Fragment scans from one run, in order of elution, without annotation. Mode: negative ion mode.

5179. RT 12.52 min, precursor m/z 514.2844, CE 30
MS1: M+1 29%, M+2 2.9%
Tall [>25%] | 514.280
Short [<5%] | 99.127	128.997	219.891	302.990	330.978	350.986	469.405

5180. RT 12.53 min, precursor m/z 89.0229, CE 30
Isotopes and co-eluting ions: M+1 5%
Tall [>25%] | 89.023
Medium [5-25%] | 57.196	70.115
Short [<5%] | 52.137	58.326

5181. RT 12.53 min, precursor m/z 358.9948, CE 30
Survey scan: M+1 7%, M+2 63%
Tall [>25%] | 121.028	254.987
Medium [5-25%] | 122.031	226.058	232.983	274.993	278.983	294.997	298.993	318.983	358.998
Short [<5%] | 112.984	182.069	245.002	250.991	255.990	290.988	338.985

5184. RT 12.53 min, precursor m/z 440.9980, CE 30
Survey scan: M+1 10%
Tall [>25%] | 316.982
Medium [5-25%] | 233.003	257.003	266.985	317.986	336.985	340.988
Short [<5%] | 72.074	252.991

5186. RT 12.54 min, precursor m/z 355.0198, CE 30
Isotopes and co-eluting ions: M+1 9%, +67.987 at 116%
Tall [>25%] | 204.988	210.997	231.005	251.010	266.987	270.979	274.992	294.978	314.990
Medium [5-25%] | 112.984	220.984	228.987	232.008	242.985	247.000	249.998	254.987	334.995

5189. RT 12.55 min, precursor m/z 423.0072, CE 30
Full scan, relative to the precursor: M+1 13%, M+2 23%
Tall [>25%] | 278.985	298.992
Medium [5-25%] | 69.946	248.997	279.991	319.002	322.992	342.980	362.992
Short [<5%] | 98.895	106.920	192.988	203.079	292.980	299.995	315.989	338.990

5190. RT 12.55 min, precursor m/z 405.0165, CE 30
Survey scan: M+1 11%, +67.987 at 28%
Tall [>25%] | 240.988	260.996	281.002
Medium [5-25%] | 254.986	276.989	282.006	284.980	296.997	301.009	304.985	324.995	344.989	364.988	384.987
Short [<5%] | 204.989	279.007	282.979	379.732

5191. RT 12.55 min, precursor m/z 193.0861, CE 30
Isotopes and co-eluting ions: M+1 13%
Tall [>25%] | 193.087
Medium [5-25%] | 90.932
Short [<5%] | 89.924	102.948	104.952	105.919	128.995	130.016	131.012	132.989	146.922	148.941	162.838	173.002	174.023	175.020	175.906	176.017

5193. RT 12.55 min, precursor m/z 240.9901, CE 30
Tall [>25%] | 150.914	154.992	192.988	220.984	240.989
Medium [5-25%] | 157.006	168.925	212.914
Short [<5%] | 92.994	130.991	137.001	177.013	182.904	194.907	196.985	197.153	200.998	221.987

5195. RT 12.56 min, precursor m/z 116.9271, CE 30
Tall [>25%] | 116.928
Medium [5-25%] | 99.925
Short [<5%] | 73.028	88.996

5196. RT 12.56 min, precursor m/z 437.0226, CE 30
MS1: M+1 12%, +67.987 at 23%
Tall [>25%] | 266.985	272.997	293.004	311.973	313.007
Medium [5-25%] | 161.883	216.991	252.991	271.002	274.001	286.994	288.992	294.005	304.980	316.988	332.974	336.993	377.003

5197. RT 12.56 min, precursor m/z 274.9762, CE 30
Tall [>25%] | 130.016	131.013	144.032	158.987	254.987	274.976
Medium [5-25%] | 92.994	129.019	143.035	145.028	174.980	208.983	214.992	231.049	232.046	235.000	257.046	258.042

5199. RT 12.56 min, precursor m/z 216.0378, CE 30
Tall [>25%] | 216.039
Medium [5-25%] | 86.009	171.031	199.023
Short [<5%] | 85.012	87.005	113.003	128.995	152.996	153.127	166.992	170.870	171.876	175.000	176.998	194.987	197.004	197.117

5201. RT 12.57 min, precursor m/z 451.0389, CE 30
Tall [>25%] | 267.005	287.014	306.980	326.986
Medium [5-25%] | 122.123	134.967	154.992	240.989	246.996	260.992	268.957	278.985	294.983	298.993	310.993	331.001	346.991

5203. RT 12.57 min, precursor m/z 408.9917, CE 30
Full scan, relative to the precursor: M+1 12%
Tall [>25%] | 304.984
Medium [5-25%] | 78.958	241.010	245.002	265.009	285.017	300.988	305.988	328.982	348.992

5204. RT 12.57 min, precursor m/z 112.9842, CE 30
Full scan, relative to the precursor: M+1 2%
Tall [>25%] | 68.995
Medium [5-25%] | 112.984
Short [<5%] | 71.057

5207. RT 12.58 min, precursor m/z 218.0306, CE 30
Tall [>25%] | 218.032
Medium [5-25%] | 87.005
Short [<5%] | 86.009	99.925	112.984	115.920	144.032	145.027	171.031	172.026	173.023	178.991	198.999	200.020	201.016

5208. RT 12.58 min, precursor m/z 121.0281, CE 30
Tall [>25%] | 121.028
Short [<5%] | 55.500	68.945	103.769

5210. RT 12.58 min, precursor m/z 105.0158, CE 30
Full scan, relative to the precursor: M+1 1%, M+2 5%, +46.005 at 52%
Tall [>25%] | 57.181	68.227	72.034	86.266	102.186	105.016

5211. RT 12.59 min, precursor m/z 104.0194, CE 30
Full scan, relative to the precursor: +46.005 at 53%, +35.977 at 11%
Tall [>25%] | 52.084	53.010	66.551	84.726	100.917

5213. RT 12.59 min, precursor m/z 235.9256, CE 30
Tall [>25%] | 87.924	103.000	103.918	146.938	152.996	189.034	194.987	197.001	214.992	216.988	218.031	219.027
Medium [5-25%] | 166.992	170.986	173.002	174.023	175.020	193.087

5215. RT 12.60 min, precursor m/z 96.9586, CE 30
Tall [>25%] | 78.958	96.959
Short [<5%] | 79.956

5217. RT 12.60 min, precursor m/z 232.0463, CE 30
Tall [>25%] | 232.045
Medium [5-25%] | 99.925	102.004	115.920
Short [<5%] | 87.005	101.021	116.928	143.951	144.921	166.992	185.872	187.871	189.128	190.992	199.132	204.989	210.997	212.997

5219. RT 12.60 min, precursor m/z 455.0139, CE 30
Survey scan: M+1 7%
Tall [>25%] | 290.987	310.993	331.001
Medium [5-25%] | 128.995	281.002	291.988	326.988	334.977	351.004	394.993
Short [<5%] | 50.032	61.987	72.040	94.994	224.263

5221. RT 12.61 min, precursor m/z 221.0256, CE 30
Tall [>25%] | 87.924	89.004	103.918	115.920	154.992	174.023	175.020
Medium [5-25%] | 99.924	118.899	130.016	131.012	132.958	134.893	175.939	176.904	177.912	185.874	192.988

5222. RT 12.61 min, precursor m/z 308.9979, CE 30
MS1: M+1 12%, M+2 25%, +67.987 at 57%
Tall [>25%] | 80.964	204.989	224.995	228.991	248.998	268.979	288.991	308.998
Medium [5-25%] | 146.938	175.020	182.986	218.865	219.027	240.989	242.985	245.002	267.989	291.035

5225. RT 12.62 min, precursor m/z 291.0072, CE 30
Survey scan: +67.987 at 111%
Tall [>25%] | 131.013	145.027	186.998	204.989	207.004	250.995	270.976
Medium [5-25%] | 130.016	144.032	154.992	174.998	211.000	218.032	222.998	230.986	244.026	245.024	247.059

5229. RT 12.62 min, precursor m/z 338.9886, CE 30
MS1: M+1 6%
Tall [>25%] | 92.994	146.938	170.986	174.998	204.989	232.983	254.987	270.978	278.983	290.986	298.995
Medium [5-25%] | 182.986	208.982	238.993	252.991	259.000	318.983	338.990

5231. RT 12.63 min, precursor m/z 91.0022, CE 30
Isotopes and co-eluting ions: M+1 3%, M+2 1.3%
Tall [>25%] | 70.006
Medium [5-25%] | 50.445	57.261	59.743	60.232	73.470

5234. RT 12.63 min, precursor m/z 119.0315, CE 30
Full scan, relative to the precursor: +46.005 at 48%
Tall [>25%] | 65.904	71.912	93.979	96.096

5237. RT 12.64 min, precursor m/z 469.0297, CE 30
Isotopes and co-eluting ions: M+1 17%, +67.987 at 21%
Tall [>25%] | 278.985	284.994	305.001	325.007
Medium [5-25%] | 126.072	194.173	235.952	264.989	266.989	298.993	306.003	316.983	328.988	344.977	348.992	364.981	410.278

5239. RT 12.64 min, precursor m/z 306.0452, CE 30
Tall [>25%] | 174.023	175.020	266.984	288.034
Medium [5-25%] | 130.015	131.013	173.028	178.991	216.988	244.028	244.983	247.001	262.040	263.036	264.989	284.999	287.040	289.029

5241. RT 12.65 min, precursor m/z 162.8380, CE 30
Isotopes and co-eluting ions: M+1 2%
Tall [>25%] | 162.838
Medium [5-25%] | 118.991	142.991
Short [<5%] | 92.994	103.042	112.858	116.943	126.136

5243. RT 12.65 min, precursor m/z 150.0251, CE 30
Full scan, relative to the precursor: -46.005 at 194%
Tall [>25%] | 104.019	105.016
Medium [5-25%] | 92.927	130.016	131.012
Short [<5%] | 90.932	111.149	136.002

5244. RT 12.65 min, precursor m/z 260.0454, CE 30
Tall [>25%] | 129.020	130.016	131.013	217.033
Medium [5-25%] | 216.039	218.032	220.984	242.035	243.031	260.047
Short [<5%] | 128.024	146.938	154.992	174.997	230.986	240.989

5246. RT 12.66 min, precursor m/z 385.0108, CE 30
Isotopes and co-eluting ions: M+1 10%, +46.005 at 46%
Tall [>25%] | 236.994	240.988	260.998	276.989	278.985	281.004	284.976	304.980	324.989	344.977	364.981
Medium [5-25%] | 216.988	238.993	256.984	259.000	265.014	296.997	301.008

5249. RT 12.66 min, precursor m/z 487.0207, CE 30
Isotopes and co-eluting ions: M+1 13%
Tall [>25%] | 302.984	322.992	342.997
Medium [5-25%] | 68.994	272.997	323.997	344.983	363.005

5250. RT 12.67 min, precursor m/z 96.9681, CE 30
Tall [>25%] | 78.958
Short [<5%] | 71.342	79.956

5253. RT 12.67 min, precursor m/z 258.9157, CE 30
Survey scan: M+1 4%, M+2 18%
Tall [>25%] | 102.947	129.020	130.016	146.938	174.997	230.986
Medium [5-25%] | 128.024	131.013	154.992	192.988	197.153	213.150	215.043	216.039	217.033	218.987	238.992	242.035

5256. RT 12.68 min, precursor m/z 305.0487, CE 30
Tall [>25%] | 173.028	174.023	175.020	244.984	264.988	287.040	288.035
Medium [5-25%] | 130.015	131.012	178.991	201.014	216.988	243.031	244.026	261.041	262.040	284.998	286.045

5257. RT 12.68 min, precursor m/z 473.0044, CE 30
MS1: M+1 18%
Tall [>25%] | 134.023	328.981
Medium [5-25%] | 128.997	224.995	278.985	289.011	326.159	329.986	348.992	374.997

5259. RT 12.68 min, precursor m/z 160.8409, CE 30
Tall [>25%] | 160.841
Medium [5-25%] | 116.928	132.981	142.923
Short [<5%] | 57.033	59.012	99.044	101.022	104.984	118.964	131.984	138.944	146.960	157.938	158.937

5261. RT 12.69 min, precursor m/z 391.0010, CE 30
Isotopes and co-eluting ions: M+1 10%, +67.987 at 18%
Tall [>25%] | 266.984	286.994
Medium [5-25%] | 216.988	264.989	290.988	306.996	330.984
Short [<5%] | 59.912	236.994	247.018	262.995	283.006	284.999	287.993	304.985	310.978	350.992	390.996

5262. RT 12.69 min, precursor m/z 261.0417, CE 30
Tall [>25%] | 130.016	131.013
Medium [5-25%] | 129.020	217.034	218.029	243.032	244.027	261.040
Short [<5%] | 216.037	219.028	220.984	240.989

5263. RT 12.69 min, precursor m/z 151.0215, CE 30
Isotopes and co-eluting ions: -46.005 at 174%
Tall [>25%] | 105.016
Medium [5-25%] | 92.927	104.020	131.013
Short [<5%] | 107.049	122.950	130.016

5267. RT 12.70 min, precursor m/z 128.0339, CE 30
Tall [>25%] | 128.033
Medium [5-25%] | 72.523	85.028

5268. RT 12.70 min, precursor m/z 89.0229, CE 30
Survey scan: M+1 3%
Tall [>25%] | 89.023
Medium [5-25%] | 70.387	71.012
Short [<5%] | 54.391	57.333	58.518	64.814

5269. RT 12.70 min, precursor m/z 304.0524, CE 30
Tall [>25%] | 173.027	174.023	216.988	244.984	264.988	282.976	285.000	286.042	287.040
Medium [5-25%] | 154.992	172.030	175.020	178.991	198.999	201.014	229.145	243.028	261.040

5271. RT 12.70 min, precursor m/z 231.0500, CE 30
Tall [>25%] | 231.049
Medium [5-25%] | 86.009	99.924	115.920	116.928	144.923	147.005	182.986	187.871	190.992	202.887	211.000
Short [<5%] | 68.994	87.005	130.991	143.950	184.874	218.923

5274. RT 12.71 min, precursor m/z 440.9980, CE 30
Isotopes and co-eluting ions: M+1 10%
Tall [>25%] | 316.982
Medium [5-25%] | 70.046	252.991	266.983	294.983	336.991	340.982
Short [<5%] | 231.006	268.953	272.997	277.007	297.016	314.985	356.993	380.978	401.003

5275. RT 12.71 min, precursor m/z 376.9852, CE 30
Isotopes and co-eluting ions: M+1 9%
Tall [>25%] | 292.984	316.980
Medium [5-25%] | 92.994	130.991	242.985	266.985	268.986	288.992	297.002	312.990	336.990	357.000	376.982
Short [<5%] | 112.985	240.989	272.997	290.988	373.678

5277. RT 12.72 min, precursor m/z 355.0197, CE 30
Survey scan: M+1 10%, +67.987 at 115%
Tall [>25%] | 204.989	210.997	231.006	251.011	266.985	270.980	274.993	294.979	314.986	334.995
Medium [5-25%] | 170.986	224.995	228.991	234.982	248.997	254.987	264.989	286.994

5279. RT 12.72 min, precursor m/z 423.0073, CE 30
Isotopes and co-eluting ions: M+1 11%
Tall [>25%] | 278.984	298.992
Medium [5-25%] | 248.997	256.984	314.985	319.000	342.980	362.985
Short [<5%] | 50.966	125.161	194.930	266.989	276.989	292.985	316.983	322.987	339.002	395.098

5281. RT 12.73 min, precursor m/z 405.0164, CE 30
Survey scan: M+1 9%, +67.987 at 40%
Tall [>25%] | 240.989	260.996	281.002
Medium [5-25%] | 69.035	146.938	254.986	261.999	282.006	284.980	296.997	301.008	304.985	324.995	344.977	364.988	384.994
Short [<5%] | 314.916	389.417

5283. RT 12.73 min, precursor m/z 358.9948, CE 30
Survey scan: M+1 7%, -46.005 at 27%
Tall [>25%] | 254.987
Medium [5-25%] | 209.154	232.983	250.991	274.991	278.987	290.988	298.993	318.978	338.990	358.996
Short [<5%] | 92.994	130.991	215.013	230.986	255.990	292.989	295.002

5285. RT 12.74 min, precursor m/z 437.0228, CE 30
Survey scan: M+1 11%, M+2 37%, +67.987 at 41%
Tall [>25%] | 266.984	272.997	293.004	313.008
Medium [5-25%] | 148.886	252.987	288.992	290.983	296.978	316.983	332.980	336.993	356.987	376.996	396.989

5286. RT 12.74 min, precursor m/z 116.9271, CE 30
Tall [>25%] | 116.928
Medium [5-25%] | 73.028	99.925
Short [<5%] | 79.062

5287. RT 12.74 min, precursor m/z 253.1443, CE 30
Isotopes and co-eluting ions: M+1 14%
Tall [>25%] | 209.154
Medium [5-25%] | 210.157	232.983
Short [<5%] | 69.901	204.989	240.918

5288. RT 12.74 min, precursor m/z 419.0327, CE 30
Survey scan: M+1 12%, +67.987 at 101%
Tall [>25%] | 248.997	255.007	266.985	275.011	294.983	314.990	318.983
Medium [5-25%] | 228.987	235.000	244.984	250.995	278.989	286.990	298.993	338.985	358.991	378.982	398.992

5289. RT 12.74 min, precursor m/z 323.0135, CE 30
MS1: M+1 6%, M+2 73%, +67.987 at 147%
Tall [>25%] | 198.999	216.988	219.004	254.987	262.994	282.980	302.985
Medium [5-25%] | 78.958	146.938	154.992	166.992	178.993	186.997	192.988	224.867	236.994	239.010	242.988

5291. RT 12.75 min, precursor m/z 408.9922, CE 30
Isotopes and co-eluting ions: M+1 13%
Tall [>25%] | 304.985
Medium [5-25%] | 200.995	240.989	245.002	265.009	282.979	300.988	305.988	324.989	328.982	348.992	368.988
Short [<5%] | 53.001	112.984	163.000	236.262	237.015	388.994

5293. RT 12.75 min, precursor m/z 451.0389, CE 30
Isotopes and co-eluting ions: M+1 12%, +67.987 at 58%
Tall [>25%] | 267.007	287.013	306.980	326.988	346.991
Medium [5-25%] | 52.976	57.947	107.020	112.984	186.997	240.989	247.000	260.996	278.985	298.993	310.999	336.038	390.981

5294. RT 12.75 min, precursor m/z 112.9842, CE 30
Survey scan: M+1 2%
Tall [>25%] | 68.995
Medium [5-25%] | 112.984
Short [<5%] | 71.895

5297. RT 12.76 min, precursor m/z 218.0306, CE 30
Tall [>25%] | 218.032
Medium [5-25%] | 87.005
Short [<5%] | 86.009	99.925	112.984	144.032	145.029	172.026	173.023	178.993	198.980	200.020	201.016

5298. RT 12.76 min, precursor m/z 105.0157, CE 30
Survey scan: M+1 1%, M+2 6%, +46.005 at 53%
Tall [>25%] | 50.003	57.061

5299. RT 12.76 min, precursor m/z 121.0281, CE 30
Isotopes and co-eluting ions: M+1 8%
Tall [>25%] | 121.028
Medium [5-25%] | 71.057
Short [<5%] | 59.038	60.461	70.131	86.455	92.306	95.818	109.555

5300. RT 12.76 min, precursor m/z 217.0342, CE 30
Tall [>25%] | 217.033
Medium [5-25%] | 86.009	87.005	172.028
Short [<5%] | 71.892	99.925	113.002	133.009	144.032	152.996	171.031	172.952	176.995	197.001	199.023	200.020

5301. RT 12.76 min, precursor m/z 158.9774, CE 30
Tall [>25%] | 130.016	131.013
Medium [5-25%] | 102.987	114.988	131.984
Short [<5%] | 68.994	86.992	92.994	97.065	99.925	103.979	113.001	116.926	148.025	149.022

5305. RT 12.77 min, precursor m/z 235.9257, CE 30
Tall [>25%] | 87.924	103.000	103.918	146.938	152.996	189.034	214.994	216.988	218.032	219.027
Medium [5-25%] | 72.033	105.015	123.946	166.992	170.986	194.987	195.987	197.004

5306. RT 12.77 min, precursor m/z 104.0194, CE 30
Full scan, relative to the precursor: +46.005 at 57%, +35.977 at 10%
Tall [>25%] | 51.836	63.478	72.245	75.362	76.958	80.810

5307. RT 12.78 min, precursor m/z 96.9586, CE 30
Tall [>25%] | 78.958	96.959
Short [<5%] | 79.956

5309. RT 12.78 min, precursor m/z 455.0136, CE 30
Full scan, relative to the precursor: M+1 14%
Tall [>25%] | 290.987	310.993	331.001
Medium [5-25%] | 260.992	281.002	288.992	332.980	351.004	362.376	374.983
Short [<5%] | 55.945	70.936	110.850	240.989	320.328	354.980

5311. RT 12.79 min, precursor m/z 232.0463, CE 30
Tall [>25%] | 232.045
Medium [5-25%] | 87.005	99.925	102.004	115.920
Short [<5%] | 71.018	101.003	103.000	116.928	143.950	144.923	187.871	190.992	192.990	204.883	204.989	211.000	212.997

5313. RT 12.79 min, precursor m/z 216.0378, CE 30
Tall [>25%] | 216.039
Medium [5-25%] | 86.009	171.031	197.001	199.023
Short [<5%] | 85.012	87.005	128.995	130.016	152.996	166.992	170.870	176.995	178.993	184.917	194.984	197.117

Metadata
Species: Homo sapiens
Mass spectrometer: Agilent 6545 QTOF
Material: breast cancer cells
Genotype: control (empty vector)
Extract: 80% methanol
Strain: MDA-MB-231
Run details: chromatography: Reversed phase; Agilent InfityLab Poroshell 120 SB-C18 (100 x 2.1mm, 2.7um)
Study: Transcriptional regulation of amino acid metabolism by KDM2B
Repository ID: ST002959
